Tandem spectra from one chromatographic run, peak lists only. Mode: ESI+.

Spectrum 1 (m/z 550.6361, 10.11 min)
    80.9172	524
    83.0312	535
    137.0392	730
    189.1078	535
    193.0674	884
    201.0430	699
    223.0767	545
    284.9989	545
    296.3138	1409
    298.3376	10000
    299.3381	2169
    351.1403	504
    357.1791	555
    423.2050	586
    505.3244	668
    547.3116	483
    547.3552	493
    548.3416	596

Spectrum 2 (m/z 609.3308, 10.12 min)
    83.0292	211
    120.0326	207
    151.0163	189
    179.0847	342
    181.0594	414
    200.9389	288
    209.0962	202
    211.0756	338
    236.1165	189
    254.1312	193
    305.1424	324
    343.2121	243
    351.1592	202
    353.1436	275
    353.1777	288
    372.0318	198
    380.9867	207
    399.1757	198
    412.1172	257
    425.2158	293
    465.1670	211
    525.3858	193
    545.8717	198
    566.9580	220
    606.9475	216
    607.3091	1013
    607.3925	454
    609.3391	10000

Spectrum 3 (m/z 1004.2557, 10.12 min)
    153.0305	1313
    184.9546	1253
    195.0907	1373
    217.9988	1134
    225.0502	1433
    265.1160	1493
    266.9848	1880
    284.9962	2536
    293.1821	1253
    309.1192	1164
    343.0087	2567
    353.1558	1253
    355.0468	1105
    356.0638	1343
    358.0581	1223
    371.0891	1940
    429.0773	2089
    432.0763	1999
    552.0978	1134
    564.2197	1313
    658.9525	1194
    669.2702	1164
    735.3702	1194
    883.6053	1343
    890.6835	1284
    1002.2950	1343
    1002.5948	1343
    1004.2579	10000

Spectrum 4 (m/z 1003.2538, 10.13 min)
    182.8739	1010
    225.0244	2268
    266.9846	1547
    267.9778	825
    268.9817	1010
    281.0439	1897
    283.0336	845
    299.0515	2247
    309.1140	928
    336.9701	907
    345.1068	866
    349.2026	928
    353.0880	1010
    355.0603	2969
    357.0600	1382
    361.0176	1052
    371.0983	2433
    372.0933	1959
    373.0724	1464
    416.9059	928
    429.0844	1340
    445.1046	1588
    447.1134	1031
    509.2540	928
    527.2911	928
    555.2690	866
    999.7922	1257
    1003.2598	10000

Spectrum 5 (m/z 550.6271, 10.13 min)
    90.9471	107
    137.0355	73
    169.1172	56
    193.0715	55
    201.0985	57
    209.0599	69
    226.9367	66
    251.1093	88
    283.1136	81
    289.0959	66
    298.3343	751
    299.3333	140
    403.2297	55
    419.1571	53
    547.2777	54
    547.3511	58
    548.2754	64
    548.4757	80
    548.6116	130
    548.6638	59
    550.6268	10000

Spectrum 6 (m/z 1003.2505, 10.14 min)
    207.0147	708
    223.0441	843
    225.0249	1163
    231.0469	1198
    239.0797	742
    280.1214	809
    299.0432	809
    303.0040	658
    339.0211	692
    341.1942	911
    355.0558	1906
    356.0552	928
    357.0578	961
    357.1162	776
    371.0946	1940
    372.0953	1602
    373.0865	776
    403.2328	776
    430.0792	1569
    446.1214	1198
    517.3754	860
    519.1697	759
    595.0527	809
    699.3990	674
    733.6658	809
    904.9993	1012
    1000.3049	826
    1003.2528	10000

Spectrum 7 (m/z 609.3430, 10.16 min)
    122.0769	374
    123.0148	298
    160.9964	284
    165.0287	499
    176.0974	277
    181.0675	381
    195.0834	298
    196.9690	284
    213.0462	277
    226.9358	340
    256.9838	277
    277.0929	506
    279.1609	270
    295.1400	270
    320.2173	291
    335.1324	381
    343.0252	326
    353.1544	298
    403.0141	291
    409.1720	326
    441.1880	381
    441.3379	277
    540.2615	346
    568.9717	346
    607.3242	1483
    607.4007	409
    607.4637	492
    609.3417	10000

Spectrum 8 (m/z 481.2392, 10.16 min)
    123.0143	3179
    124.0612	1571
    131.9946	1643
    132.9598	2250
    151.0665	1643
    160.9993	1536
    163.0546	2964
    182.9674	1608
    198.0693	1536
    215.0441	1643
    225.0872	1608
    226.9338	3428
    236.0452	1750
    237.0930	6895
    239.1112	1678
    245.1718	1678
    265.1838	1786
    295.0970	2179
    305.1225	1678
    312.9988	2285
    335.1762	2428
    421.3002	1821
    433.2250	2537
    478.2411	1857
    479.2170	2644
    479.2535	7319
    479.3206	1750
    481.2426	10000

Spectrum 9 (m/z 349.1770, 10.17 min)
    116.0538	663
    123.0148	663
    137.0281	609
    146.0822	627
    146.9793	1416
    157.0003	699
    164.9955	681
    167.0445	663
    177.0716	591
    181.0681	878
    195.0510	1039
    197.0455	609
    204.9667	699
    210.9010	717
    213.9651	914
    221.0624	1362
    233.0650	609
    277.0141	717
    282.9951	627
    283.1019	753
    283.1692	663
    289.0327	627
    291.2148	753
    301.0959	663
    347.1375	2651
    347.1741	663
    347.2496	753
    349.1782	10000

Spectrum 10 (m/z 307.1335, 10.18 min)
    90.9468	850
    123.0147	1437
    137.0360	1290
    137.0659	1055
    140.8793	821
    143.0496	909
    149.0336	1290
    163.0549	1965
    179.0418	967
    179.0793	762
    181.0700	880
    186.9724	850
    191.0456	1055
    194.1073	1055
    201.0303	821
    207.0700	997
    209.0612	616
    218.1391	850
    221.0970	1759
    237.0917	674
    239.1115	1202
    241.0172	850
    249.1223	1173
    251.1135	880
    305.1455	10000
    305.1826	2639
    305.2397	1232
    305.2982	674

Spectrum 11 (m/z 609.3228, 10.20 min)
    83.0540	2275
    90.9505	2116
    124.0662	2593
    143.0175	2275
    156.9769	2222
    158.9455	2698
    167.9812	2116
    173.0341	2169
    184.8646	2116
    195.0828	2645
    226.9369	2434
    233.0947	3016
    251.0783	2593
    259.1070	2222
    269.1154	3862
    295.1435	3122
    296.2955	2222
    307.1353	2645
    325.1306	2434
    389.1964	2275
    395.1831	2275
    453.1337	2116
    535.8793	2487
    535.9465	2751
    546.3997	2275
    591.1971	2116
    607.3130	10000
    607.3914	3280

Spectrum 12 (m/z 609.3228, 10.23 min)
    78.9448	2598
    90.9462	3051
    115.0538	2768
    123.0198	2543
    134.9769	2713
    137.0332	3163
    158.9377	2882
    168.9637	2260
    177.0665	2939
    181.0618	2317
    191.0106	4575
    193.0678	3787
    221.0963	3673
    233.0983	2486
    253.0495	2994
    253.1297	2317
    272.9535	2598
    278.1084	2486
    336.9211	2994
    355.0766	2543
    359.2052	2374
    449.2381	3277
    539.3164	4406
    565.1684	3220
    571.9736	2317
    606.3679	3504
    607.3251	10000
    607.3751	4126

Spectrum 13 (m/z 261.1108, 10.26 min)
    90.9442	10000
    97.0706	5537
    102.9847	6154
    104.9692	9849
    118.9463	6154
    120.9630	6615
    138.0760	6002
    146.9775	5231
    149.0598	5231
    155.0515	6002
    157.0247	6309
    161.0784	5537
    191.0156	6615
    203.0464	6615
    219.1437	6154
    230.1844	7844
    236.8867	6464

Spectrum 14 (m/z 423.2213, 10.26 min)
    80.9154	2908
    90.9466	1983
    123.0161	4714
    132.9666	2423
    165.0301	1850
    170.9442	1850
    177.0685	1850
    180.0807	2378
    181.0624	2070
    216.9122	5596
    218.9073	4185
    220.0100	1894
    221.1006	2510
    223.0721	2908
    235.1132	3303
    253.7769	1850
    256.0397	2246
    277.1271	4272
    285.1151	2554
    293.1264	2732
    293.1593	2819
    295.1424	5153
    306.9594	1937
    363.1722	4537
    375.1468	2467
    421.1802	10000
    421.2249	8857
    421.3221	2334

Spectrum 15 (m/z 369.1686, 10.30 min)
    81.0016	799
    108.9991	1103
    123.0147	1996
    132.9632	1122
    137.0336	875
    177.0641	1065
    181.0652	1864
    196.0847	1407
    209.0604	799
    221.0945	837
    223.0694	1350
    226.9348	1027
    233.8920	799
    235.1213	1027
    237.0943	1960
    239.0679	1065
    239.1094	1103
    255.1125	1540
    259.1795	970
    295.1463	2225
    299.1125	1065
    307.1382	2530
    309.0761	970
    311.1136	988
    312.1444	875
    346.9792	875
    367.1624	10000
    367.1992	7490

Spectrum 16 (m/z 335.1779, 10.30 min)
    82.9103	1617
    121.0641	1617
    132.9631	2778
    141.0665	1768
    163.1215	1717
    181.0609	3182
    191.0066	1717
    193.1376	1970
    199.9785	2273
    204.9853	2021
    211.0776	2173
    217.0303	1768
    221.0594	1970
    222.1073	4699
    237.1314	1920
    249.1371	2021
    250.0563	2071
    266.9710	1819
    267.0954	1768
    269.1268	2122
    273.0934	3284
    276.1157	1717
    277.1282	3992
    278.1274	1717
    294.1029	2122
    333.0204	2475
    333.1564	10000
    333.1943	5509

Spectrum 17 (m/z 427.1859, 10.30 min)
    90.9452	3384
    97.0238	1456
    111.0544	1407
    123.0136	1605
    140.0445	1827
    167.0692	963
    170.9744	1704
    181.0660	1901
    205.0687	1581
    223.0833	1333
    237.0899	2839
    253.1149	1086
    270.9714	1086
    295.1377	1185
    296.1355	1704
    301.1349	1260
    311.0765	1013
    337.1908	1235
    341.1505	1136
    342.0252	1013
    344.0521	1111
    348.9713	1013
    351.1996	1803
    357.1507	2469
    385.1851	1013
    425.1495	3259
    425.2104	10000
    425.3327	1013

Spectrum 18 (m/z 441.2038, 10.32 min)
    94.9890	1437
    137.0327	1345
    191.0096	1804
    196.9654	1437
    208.0621	1560
    209.0605	1621
    219.0790	1223
    221.0995	1223
    237.0968	1376
    237.1373	1713
    245.0693	1193
    253.1009	1406
    255.1353	1713
    256.1096	1223
    297.0853	1591
    311.1310	2048
    315.1833	2263
    319.1376	1376
    326.1171	1284
    337.1089	1284
    349.1986	1621
    353.1930	1284
    359.0999	1621
    367.1752	1223
    439.1646	2722
    439.1870	3425
    439.2239	6025
    441.2016	10000

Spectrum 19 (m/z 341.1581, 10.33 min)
    80.9179	2758
    114.0640	5584
    123.0149	3930
    123.0877	2964
    136.0262	2619
    142.9126	2758
    147.0636	2896
    172.9939	2826
    181.0673	6065
    183.0443	5584
    192.1677	2687
    197.0569	2619
    209.0602	7446
    216.9048	2687
    223.0704	2687
    251.0776	3103
    253.0562	3033
    272.9568	5034
    273.0962	2687
    283.0668	3310
    283.1001	2826
    300.0712	2896
    304.3074	2619
    322.3036	2619
    339.1330	9446
    339.1704	4273
    339.2423	2826
    339.3338	10000

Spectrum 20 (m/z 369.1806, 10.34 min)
    118.0314	717
    123.0167	3828
    136.0575	997
    137.0392	927
    163.0504	1294
    165.0692	787
    181.0668	1609
    197.0671	822
    210.9806	717
    223.0779	1993
    237.0975	1136
    239.0688	717
    251.1233	892
    267.1131	892
    281.1198	944
    291.0541	804
    295.1385	1031
    297.0882	804
    301.0856	1084
    307.1477	909
    309.1226	1102
    311.1719	1504
    349.2209	734
    367.0509	734
    367.0919	839
    367.1666	3076
    367.2343	1504
    369.1810	10000

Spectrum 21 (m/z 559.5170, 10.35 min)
    102.9850	573
    123.0176	480
    174.0933	438
    226.9302	626
    250.2645	626
    255.1031	511
    261.0058	646
    261.0936	709
    291.1067	855
    295.1271	438
    309.1582	448
    319.1523	438
    328.1720	459
    334.1703	469
    341.1314	490
    352.8940	646
    370.1821	428
    422.9377	636
    425.2398	521
    445.3648	448
    449.0946	542
    542.9675	469
    556.2776	771
    557.2563	803
    557.2951	1772
    557.4152	448
    557.5645	865
    559.5146	10000

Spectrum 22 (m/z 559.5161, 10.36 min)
    83.0192	406
    126.9475	406
    137.0334	456
    151.0081	426
    153.1048	396
    172.9969	416
    184.8746	377
    189.0280	367
    196.9679	406
    206.8823	595
    237.1274	505
    265.0897	387
    288.1450	406
    295.1769	456
    301.1364	644
    329.1501	496
    389.1491	406
    391.2067	565
    409.1027	426
    432.3299	416
    515.2252	377
    518.9637	387
    549.3065	496
    556.2872	476
    556.3132	614
    556.8570	387
    557.2902	1417
    559.5152	10000

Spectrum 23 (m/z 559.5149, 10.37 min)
    112.8703	373
    123.0133	385
    129.0761	461
    137.0332	468
    157.0619	316
    165.1015	310
    183.0753	310
    185.0583	291
    206.8763	316
    209.0581	303
    216.9062	443
    226.9353	620
    237.1035	569
    253.1203	512
    265.0994	322
    275.1064	379
    284.1213	310
    309.1216	335
    313.1465	385
    329.1293	411
    421.2164	411
    556.5509	360
    557.2504	657
    557.3026	1448
    557.3760	461
    557.4091	348
    557.4901	341
    559.5157	10000

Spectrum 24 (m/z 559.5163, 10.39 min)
    132.9660	223
    163.0911	264
    179.0833	368
    181.0629	228
    197.0562	290
    213.0311	217
    216.9076	259
    218.9059	321
    237.0931	280
    239.0722	326
    267.1051	347
    279.1496	424
    281.1284	337
    349.1503	228
    353.1781	285
    358.0168	259
    383.1982	249
    421.2413	326
    445.3227	254
    476.2260	254
    490.3900	238
    499.2569	259
    518.9858	275
    556.2831	233
    557.2969	917
    557.4870	342
    557.6462	238
    559.5159	10000

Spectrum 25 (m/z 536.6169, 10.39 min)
    90.9473	319
    132.0810	256
    162.9751	193
    164.9921	247
    177.0668	272
    197.0580	189
    198.1160	184
    209.0639	197
    216.9012	381
    223.0761	360
    226.9330	189
    237.0946	210
    251.0727	390
    272.1096	176
    281.2848	302
    282.2672	1203
    283.2742	331
    284.3174	541
    300.3318	176
    307.1425	406
    335.1891	461
    337.2212	222
    366.1632	189
    471.3269	180
    479.2949	205
    533.3079	180
    534.4044	205
    536.6113	10000

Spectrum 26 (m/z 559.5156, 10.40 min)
    97.0377	159
    123.0171	322
    126.0004	189
    137.0404	193
    138.0437	216
    154.9593	167
    179.0492	159
    182.0668	159
    184.0450	182
    193.0634	257
    201.0150	189
    205.1068	220
    211.0765	159
    231.0724	197
    251.1152	186
    298.0105	178
    305.1614	174
    373.1946	204
    420.8782	189
    423.1463	193
    424.9844	170
    425.1986	238
    495.0711	167
    516.7480	178
    556.2872	235
    557.2914	1465
    557.6279	303
    559.5167	10000

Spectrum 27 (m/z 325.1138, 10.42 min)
    90.9462	5000
    123.0164	2196
    132.9643	589
    154.1041	822
    158.9413	1036
    164.0549	804
    184.9918	768
    191.0066	857
    191.0893	750
    193.0645	571
    195.0816	625
    197.0620	1214
    197.0966	982
    223.1117	732
    232.0935	661
    235.1143	589
    237.0901	625
    249.1028	732
    251.1139	589
    254.1274	661
    255.0051	589
    255.1143	589
    261.8900	643
    264.1076	607
    267.1439	1071
    291.2141	804
    323.0733	1161
    323.1354	10000

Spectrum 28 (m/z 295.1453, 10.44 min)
    87.0323	1182
    90.9465	10000
    97.0333	937
    107.9344	795
    113.0375	1120
    123.0527	795
    138.0397	855
    142.9474	1080
    158.9416	9045
    167.1215	1059
    174.0297	795
    177.0701	1487
    179.0531	1528
    179.0857	835
    181.0665	1630
    195.0803	2099
    217.1446	1080
    226.9350	8272
    227.0160	1019
    235.1142	3198
    237.0917	3688
    239.9719	835
    252.9925	958
    254.2623	1182
    266.1580	815
    293.1200	4380
    293.1663	2383
    293.1953	1894

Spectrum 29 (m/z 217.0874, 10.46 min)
    80.9161	2839
    82.9140	417
    90.9460	1315
    108.9615	288
    126.9504	237
    131.0114	340
    132.9620	199
    148.9132	320
    148.9633	346
    157.0062	186
    170.9459	218
    192.9813	173
    194.9850	250
    215.2040	147
    217.0883	10000

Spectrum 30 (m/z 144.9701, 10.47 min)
    103.9272	1259
    121.9401	10000
    122.9435	253
    123.9380	181
    131.9368	7495
    132.9401	307
    133.9359	269

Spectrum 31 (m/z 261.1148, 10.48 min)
    80.9168	158
    90.9445	395
    91.1293	165
    92.9536	208
    119.0608	309
    122.0700	230
    132.9631	876
    164.0894	359
    165.0690	431
    189.0728	151
    192.0477	230
    193.0650	258
    205.0267	596
    205.1012	251
    213.0142	287
    214.0866	172
    215.0172	251
    218.0344	338
    220.8926	244
    222.9682	251
    223.2689	194
    240.9692	179
    243.0489	237
    245.0871	215
    259.0839	244
    261.1170	10000

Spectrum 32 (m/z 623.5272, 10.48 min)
    191.9486	2899
    195.0449	2465
    223.0784	2561
    225.0597	3624
    228.8966	6618
    237.0884	3382
    267.9281	2754
    287.9326	2367
    288.9227	2416
    300.9861	3141
    311.9519	2367
    323.1625	2465
    331.9407	4590
    337.1525	3768
    337.1838	3238
    351.9513	3382
    371.1707	2416
    373.9680	2948
    413.9732	2465
    415.9598	4058
    455.9932	6813
    475.9895	4107
    477.9799	2850
    540.0015	9229
    601.6517	2465
    621.3040	4783
    621.8350	2899
    623.5263	10000

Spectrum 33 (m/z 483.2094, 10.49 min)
    82.0102	1736
    107.9353	1547
    123.0154	4756
    124.9980	2642
    145.0000	1586
    167.9537	1586
    177.0664	3020
    179.0509	1736
    183.0422	1586
    209.0576	2718
    221.0995	2415
    223.0744	2415
    237.0920	2869
    239.0733	2454
    251.1212	1774
    253.0923	2189
    277.1284	2906
    287.1082	2114
    291.1483	1699
    309.1562	1623
    327.1315	2151
    329.1455	1811
    349.0567	1586
    351.1358	2832
    421.2171	2114
    480.5695	3171
    481.1999	4114
    481.2389	10000

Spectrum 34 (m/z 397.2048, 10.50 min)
    96.8920	1654
    102.9921	2031
    123.0908	1768
    146.9809	1542
    158.9407	1579
    163.0530	1880
    169.0660	2069
    193.0130	1692
    197.0598	2745
    198.0101	2031
    198.0622	1917
    222.0058	1843
    226.9366	3760
    228.9077	1617
    237.0936	2407
    251.1232	2106
    255.0734	1579
    265.1004	1768
    267.0305	1504
    278.1428	1654
    329.0675	1880
    329.1439	2106
    335.1709	2933
    339.0086	1768
    351.1649	1880
    359.2041	1730
    362.0809	2106
    395.1968	10000

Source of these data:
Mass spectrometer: maXis
Study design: Evaluation of a fecal sampling kit by LC-MS, comparing swab storage solutions of 95% versus 100% ethanol. Kit components (swabs, solutions) and solvents were run as blanks alongside human fecal swab samples.
Run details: run type: blank
Data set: 20200205 FecalKit LCMS Evaluation
